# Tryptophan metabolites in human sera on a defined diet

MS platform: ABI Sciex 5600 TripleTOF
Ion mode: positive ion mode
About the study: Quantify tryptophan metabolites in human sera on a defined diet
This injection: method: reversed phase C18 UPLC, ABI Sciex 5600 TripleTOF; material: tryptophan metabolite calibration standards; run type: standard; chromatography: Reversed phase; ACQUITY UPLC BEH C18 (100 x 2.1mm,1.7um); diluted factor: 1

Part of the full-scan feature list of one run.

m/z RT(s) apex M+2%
123.111 605 1.9e2 -
273.199 605 1.7e2 -
201.143 605 1.7e2 -
195.138 605 1.7e2 -
107.960 605 1.6e2 -
149.109 605 1.6e2 -
139.053 605 1.4e2 -
144.115 605 1.4e2 -
246.891 605 1.2e2 -
148.951 605 1.2e2 -
144.998 605 1.2e2 -
247.923 605 1.1e2 -
217.183 605 1.0e2 -
147.966 605 1.0e2 -
235.122 605 9.8e1 -
156.059 605 9.2e1 -
201.029 605 9.1e1 -
158.097 605 8.1e1 -
77.947 605 5.7e1 -
221.179 607 1.2e2 -
253.213 607 1.1e2 -
113.045 607 9.0e1 -
81.059 607 6.2e1 -
109.093 607 5.3e1 -
100.120 607 5.0e1 -
150.041 610 2.4e2 -
123.067 610 2.3e2 -
392.338 610 2.3e2 -
119.099 610 2.2e2 -
174.001 610 2.2e2 -
146.948 610 1.9e2 -
84.051 610 1.8e2 -
229.243 610 1.6e2 -
139.977 610 1.6e2 -
235.159 610 1.5e2 -
218.954 610 1.4e2 -
137.077 610 1.4e2 -
141.083 610 1.4e2 -
126.067 610 1.4e2 -
181.951 610 1.3e2 -
311.187 610 1.3e2 -
116.082 610 1.2e2 -
154.104 610 1.2e2 -
141.107 610 1.1e2 -
145.063 610 1.0e2 -
104.963 610 8.5e1 -
121.077 610 6.6e1 -
156.119 610 6.0e1 -
136.036 610 4.2e1 -
215.150 612 2.1e2 -
135.939 612 1.1e2 -
251.194 612 9.4e1 -
143.949 612 9.0e1 -
197.935 612 8.3e1 -
83.055 612 7.7e1 -
207.127 612 6.6e1 -
170.114 612 6.6e1 -
140.977 612 6.3e1 -
184.981 612 6.1e1 -
128.982 614 2.1e2 -
186.240 614 1.7e2 -
131.963 614 1.6e2 -
121.112 614 1.6e2 -
130.099 614 1.4e2 -
291.194 614 1.2e2 -
169.106 614 1.1e2 -
120.092 614 1.1e2 -
147.058 614 1.1e2 -
111.054 614 1.0e2 -
171.098 614 1.0e2 -
165.108 614 1.0e2 -
153.143 614 8.4e1 -
85.001 616 1.5e2 -
110.070 616 1.4e2 -
195.146 616 1.4e2 -
79.005 616 1.2e2 -
68.999 616 1.1e2 -
57.938 616 1.0e2 -
233.107 616 7.9e1 -
139.091 616 7.5e1 -
327.121 616 6.9e1 -
82.020 616 5.9e1 -
80.003 616 4.9e1 -
91.062 619 2.4e2 -
137.976 619 2.4e2 -
162.015 619 2.3e2 -
220.206 619 2.3e2 -
155.123 619 2.2e2 -
115.951 619 2.2e2 -
201.033 619 2.2e2 -
124.052 619 2.1e2 -
267.191 619 2.1e2 -
185.115 619 2.1e2 -
110.019 619 2.0e2 -
94.073 619 2.0e2 -
141.997 619 1.8e2 -
103.965 619 1.8e2 -
135.959 619 1.8e2 -
237.175 619 1.8e2 -
83.946 619 1.7e2 -
184.906 619 1.7e2 -
127.978 619 1.7e2 -
182.983 619 1.7e2 -
125.997 619 1.7e2 -
213.138 619 1.7e2 -
265.173 619 1.7e2 -
209.108 619 1.7e2 -
100.084 619 1.7e2 -
239.189 619 1.6e2 -
102.963 619 1.5e2 -
100.941 619 1.5e2 -
209.139 619 1.5e2 -
164.160 619 1.5e2 -
158.134 619 1.4e2 -
197.103 619 1.4e2 -
193.106 619 1.4e2 -
152.090 619 1.4e2 -
185.946 619 1.4e2 -
181.108 619 1.4e2 -
133.115 619 1.3e2 -
275.198 619 1.3e2 -
153.073 619 1.3e2 -
95.093 619 1.2e2 -
144.080 619 1.2e2 -
209.178 619 1.1e2 -
87.051 619 9.5e1 -
143.120 619 9.1e1 -
86.067 619 7.9e1 -
88.083 619 4.8e1 -
172.011 621 1.3e2 -
59.053 621 1.3e2 -
53.847 621 1.3e2 -
221.141 621 1.1e2 -
138.069 621 4.7e1 -
207.161 626 2.4e2 -
303.921 626 1.8e2 -
341.137 626 1.6e2 -
186.007 626 1.6e2 -
129.081 626 1.4e2 -
197.176 626 1.3e2 -
358.247 626 1.1e2 -
253.174 626 8.9e1 -
145.000 626 7.3e1 -
174.097 626 5.3e1 -
209.967 628 1.8e2 -
129.984 628 1.4e2 -
257.171 628 1.4e2 -
155.099 628 1.3e2 -
96.052 628 8.5e1 -
145.116 628 6.9e1 -
79.060 628 5.1e1 -
235.124 633 1.2e2 -
249.177 633 6.7e1 -
240.120 639 6.9e1 -
86.948 639 6.3e1 -
53.942 639 6.2e1 -
88.083 639 4.4e1 -
172.996 642 2.3e2 -
100.084 642 1.8e2 -
273.200 642 1.7e2 -
176.990 642 1.6e2 -
111.090 642 1.6e2 -
127.051 642 1.5e2 -
91.062 642 1.4e2 -
153.143 642 1.4e2 -
214.920 642 1.3e2 -
301.179 642 1.3e2 -
113.117 642 7.5e1 -
87.949 644 1.3e2 -
115.101 644 5.9e1 -
80.945 644 5.9e1 -
200.116 644 5.8e1 -
100.121 644 5.7e1 -
373.148 644 5.6e1 -
230.127 644 4.9e1 -
262.889 646 2.4e2 -
258.125 646 2.4e2 -
191.958 646 2.3e2 -
172.115 646 2.3e2 -
163.093 646 2.2e2 -
212.906 646 2.2e2 -
113.045 646 2.1e2 -
336.173 646 1.9e2 -
228.222 646 1.6e2 -
219.088 646 1.5e2 -
209.178 646 1.4e2 -
241.136 646 1.4e2 -
240.223 646 1.4e2 -
110.019 646 1.4e2 -
223.094 646 1.3e2 -
203.075 646 1.3e2 -
121.038 646 1.3e2 -
144.011 646 1.3e2 -
166.104 646 1.3e2 -
234.117 646 1.2e2 -
275.196 646 1.2e2 -
105.964 646 1.2e2 -
169.106 646 1.2e2 -
137.110 646 1.2e2 -
152.088 646 1.1e2 -
201.031 646 1.1e2 -
164.161 646 1.0e2 -
195.160 646 1.0e2 -
183.097 646 9.9e1 -
197.939 646 9.7e1 -
372.150 646 9.4e1 -
139.053 646 9.1e1 -
187.978 646 9.0e1 -
143.096 646 7.8e1 -
114.067 646 7.8e1 -
141.106 646 7.8e1 -
143.950 646 7.3e1 -
101.068 646 7.1e1 -
111.055 646 6.9e1 -
163.958 646 6.8e1 -
105.079 646 6.3e1 -
217.184 646 6.0e1 -
303.924 651 1.9e2 -
213.134 651 1.7e2 -
251.157 651 1.4e2 -
209.141 651 1.3e2 -
127.976 651 1.2e2 -
218.892 651 1.2e2 -
253.938 651 1.1e2 -
171.099 651 1.1e2 -
309.244 651 9.5e1 -
349.228 651 9.0e1 -
179.094 651 8.2e1 -
135.058 651 6.2e1 -
223.194 651 6.1e1 -
300.181 653 1.7e2 -
327.119 653 1.5e2 -
128.984 653 1.5e2 -
341.140 653 1.4e2 -
181.142 653 1.4e2 -
154.984 653 1.3e2 -
215.996 653 7.7e1 -
146.947 653 6.4e1 -
174.001 653 5.3e1 -
373.267 656 1.3e2 -
215.917 656 1.3e2 -
207.971 656 1.2e2 -
165.082 656 1.2e2 -
184.905 656 1.2e2 -
221.145 656 1.1e2 -
155.987 656 9.7e1 -
163.130 656 9.0e1 -
101.951 656 8.5e1 -
158.099 656 7.8e1 -
240.123 656 7.3e1 -
245.884 656 6.6e1 -
151.938 656 5.4e1 -
212.907 660 1.2e2 -
414.322 660 1.2e2 -
277.175 660 1.1e2 -
109.075 660 1.0e2 -
225.113 660 1.0e2 -
184.907 660 1.0e2 -
138.143 660 8.8e1 -
102.137 660 4.6e1 -
217.029 662 7.4e1 -
227.119 662 4.6e1 -
393.350 667 9.4e1 -
138.069 667 4.3e1 -
215.151 669 2.1e2 -
245.913 669 1.5e2 -
200.098 669 1.0e2 -
218.954 669 7.2e1 -
155.097 672 1.0e2 -
223.933 672 8.7e1 -
101.948 672 7.5e1 -
82.020 672 5.8e1 -
125.975 674 1.8e2 -
87.931 674 8.3e1 -
230.920 674 8.1e1 -
293.895 674 6.1e1 -
199.126 676 1.3e2 -
169.106 676 1.1e2 -
59.053 676 9.2e1 -
133.042 676 8.7e1 -
249.177 676 8.4e1 -
229.168 676 8.1e1 -
249.141 676 6.6e1 -
134.086 676 6.0e1 -
315.216 676 5.7e1 -
195.160 676 5.5e1 -
111.091 679 1.3e2 -
131.131 679 1.2e2 -
86.947 679 8.8e1 -
110.019 679 8.7e1 -
196.935 679 8.0e1 -
183.159 679 7.7e1 -
146.947 679 6.9e1 -
142.102 679 5.8e1 -
122.976 681 2.3e2 -
313.183 681 2.2e2 -
85.001 681 1.5e2 -
102.963 681 1.5e2 -
149.108 681 1.5e2 -
84.952 681 1.3e2 -
61.012 681 1.2e2 -
251.155 681 1.1e2 -
153.071 681 1.0e2 -
129.081 681 9.9e1 -
223.157 681 9.6e1 -
181.953 681 9.5e1 -
158.099 681 9.5e1 -
209.962 681 9.5e1 -
235.123 681 9.2e1 -
274.305 681 9.2e1 -
75.951 681 9.1e1 -
68.998 681 9.1e1 -
178.143 681 8.7e1 -
86.103 681 7.9e1 -
144.116 681 7.9e1 -
101.069 681 7.3e1 -
251.117 681 6.9e1 -
245.886 681 6.8e1 -
207.197 681 6.3e1 -
105.080 681 5.1e1 -
125.071 681 4.5e1 -
197.101 683 2.4e2 -
187.981 683 2.4e2 -
371.148 683 2.3e2 -
99.958 683 2.2e2 -
350.299 683 2.1e2 -
172.014 683 2.1e2 -
85.948 683 2.1e2 -
185.135 683 2.1e2 -
140.002 683 2.1e2 -
194.139 683 2.0e2 -
241.281 683 2.0e2 -
101.951 683 2.0e2 -
279.128 683 2.0e2 -
295.187 683 2.0e2 -
161.113 683 1.9e2 -
234.119 683 1.9e2 -
301.113 683 1.9e2 -
125.976 683 1.9e2 -
353.363 683 1.8e2 -
131.962 683 1.8e2 -
241.915 683 1.8e2 -
218.138 683 1.8e2 -
160.977 683 1.7e2 -
303.920 683 1.7e2 -
234.010 683 1.7e2 -
118.973 683 1.6e2 -
84.051 683 1.5e2 -
118.949 683 1.5e2 -
246.892 683 1.5e2 -
219.924 683 1.5e2 -
215.994 683 1.4e2 -
155.088 683 1.4e2 -
183.096 683 1.3e2 -
144.080 683 1.3e2 -
358.249 683 1.2e2 -
225.937 683 1.2e2 -
258.132 683 1.2e2 -
218.953 683 1.2e2 -
178.179 683 1.2e2 -
137.109 683 1.1e2 -
137.978 683 1.1e2 -
74.943 683 1.0e2 -
121.976 683 9.6e1 -
158.135 683 9.6e1 -
96.052 683 9.6e1 -
135.058 683 9.5e1 -
115.086 683 9.3e1 -
123.129 683 8.5e1 -
104.017 683 8.4e1 -
185.115 683 8.4e1 -
133.116 683 7.6e1 -
161.986 683 6.3e1 -
107.095 685 1.4e2 -
291.192 685 9.0e1 -
141.999 688 1.3e2 -
140.975 688 1.2e2 -
201.032 688 1.2e2 -
121.077 688 8.0e1 -
177.074 688 7.2e1 -
122.072 688 6.0e1 -
300.184 692 2.5e2 -
214.921 692 2.4e2 -
197.144 692 2.2e2 -
279.192 692 2.2e2 -
273.202 692 2.2e2 -
353.360 692 2.1e2 -
196.907 692 2.0e2 -
195.124 692 2.0e2 -
392.340 692 2.0e2 -
166.106 692 1.9e2 -
191.127 692 1.9e2 -
213.139 692 1.9e2 -
141.105 692 1.8e2 -
128.981 692 1.8e2 -
251.194 692 1.8e2 -
235.162 692 1.7e2 -
363.121 692 1.6e2 -
152.085 692 1.6e2 -
139.089 692 1.5e2 -
